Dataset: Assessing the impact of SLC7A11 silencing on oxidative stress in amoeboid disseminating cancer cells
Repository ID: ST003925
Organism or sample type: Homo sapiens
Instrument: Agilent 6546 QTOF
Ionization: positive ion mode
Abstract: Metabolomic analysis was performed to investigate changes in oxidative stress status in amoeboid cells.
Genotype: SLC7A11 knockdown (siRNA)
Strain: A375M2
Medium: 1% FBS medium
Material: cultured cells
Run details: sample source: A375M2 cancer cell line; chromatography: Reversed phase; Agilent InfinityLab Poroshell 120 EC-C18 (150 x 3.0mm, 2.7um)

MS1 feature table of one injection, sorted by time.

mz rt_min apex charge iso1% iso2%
298.869 7.93 1.8e4 - - -
468.279 7.93 1.4e4 - - -
313.222 7.93 5.8e3 - - -
245.185 7.94 9.0e3 - - -
364.016 7.94 6.1e3 - - -
104.049 7.94 5.0e3 - - -
330.237 7.94 4.2e3 - - -
188.067 7.96 1.5e4 - - -
210.049 7.96 1.4e4 1 15 -
401.977 7.96 1.3e4 - - -
165.030 7.96 1.1e4 - - -
104.064 7.96 7.5e3 - - -
144.065 7.96 6.9e3 - - -
117.057 7.96 6.4e3 - - -
577.939 7.96 6.2e3 - - -
417.942 7.96 5.8e3 - - -
386.000 7.96 5.6e3 - - -
599.922 7.96 5.4e3 - - -
465.162 7.96 5.4e3 - - -
148.075 7.96 4.7e3 - - -
234.059 7.96 4.3e3 - - -
555.958 7.96 4.1e3 - - -
593.906 7.96 4.1e3 - - -
101.038 7.96 4.0e3 - - -
423.959 7.98 5.3e3 - - -
200.091 7.98 4.5e3 - - -
352.935 7.98 4.3e3 - - -
126.936 7.99 1.4e4 - - -
295.125 7.99 5.1e3 - - -
198.962 7.99 4.8e3 - - -
182.011 7.99 4.1e3 - - -
174.148 8.01 1.9e4 - - -
357.975 8.01 1.1e4 - - -
231.083 8.01 9.3e3 - - -
118.946 8.01 8.6e3 - - -
343.985 8.01 5.8e3 - - -
236.909 8.01 5.7e3 - - -
198.465 8.01 5.1e3 - - -
376.128 8.03 6.6e3 - - -
258.073 8.04 8.5e3 - - -
261.089 8.04 6.3e3 - - -
764.782 8.04 4.7e3 - - -
277.125 8.04 4.5e3 - - -
150.022 8.04 4.5e3 - - -
332.830 8.04 3.8e3 - - -
461.209 8.06 1.7e4 - - -
456.008 8.06 1.5e4 - - -
140.106 8.06 1.3e4 - - -
113.070 8.06 1.2e4 - - -
143.081 8.06 1.1e4 - - -
128.001 8.06 8.8e3 - - -
418.049 8.06 8.3e3 - - -
609.990 8.06 8.3e3 - - -
631.970 8.06 7.4e3 - - -
471.974 8.06 6.9e3 - - -
477.989 8.06 5.9e3 - - -
653.952 8.06 5.8e3 - - -
440.042 8.06 5.6e3 - - -
647.935 8.06 5.1e3 - - -
127.058 8.06 4.7e3 - - -
126.062 8.06 4.6e3 - - -
103.075 8.06 3.9e3 - - -
256.153 8.08 7.2e3 - - -
110.059 8.08 6.8e3 - - -
101.070 8.08 5.9e3 - - -
254.184 8.08 4.6e3 - - -
341.910 8.08 4.5e3 - - -
114.091 8.08 4.4e3 - - -
496.165 8.08 4.3e3 - - -
282.904 8.08 4.2e3 - - -
326.051 8.08 3.9e3 - - -
214.926 8.11 1.9e4 - - -
277.095 8.11 5.5e3 - - -
196.916 8.13 1.2e4 - - -
302.195 8.14 1.8e4 - - -
243.182 8.14 1.3e4 - - -
123.116 8.14 7.8e3 - - -
465.126 8.14 4.5e3 - - -
478.102 8.16 5.4e3 - - -
1107.170 8.16 4.0e3 - - -
313.084 8.18 1.3e4 - - -
473.086 8.18 1.0e4 - - -
633.060 8.18 1.0e4 1 37 -
474.089 8.18 9.2e3 - - -
471.203 8.18 7.6e3 - - -
1117.122 8.18 7.1e3 - - -
202.082 8.18 6.7e3 - - -
295.073 8.18 5.2e3 - - -
437.107 8.18 5.1e3 - - -
204.530 8.18 4.4e3 - - -
598.192 8.18 4.3e3 - - -
474.101 8.18 4.1e3 - - -
127.062 8.19 1.9e4 - - -
890.248 8.19 1.6e4 - - -
1297.393 8.19 1.2e4 - - -
438.092 8.19 1.1e4 - - -
258.090 8.19 1.0e4 - - -
373.108 8.19 1.0e4 - - -
214.033 8.19 9.3e3 - - -
433.409 8.19 9.3e3 - - -
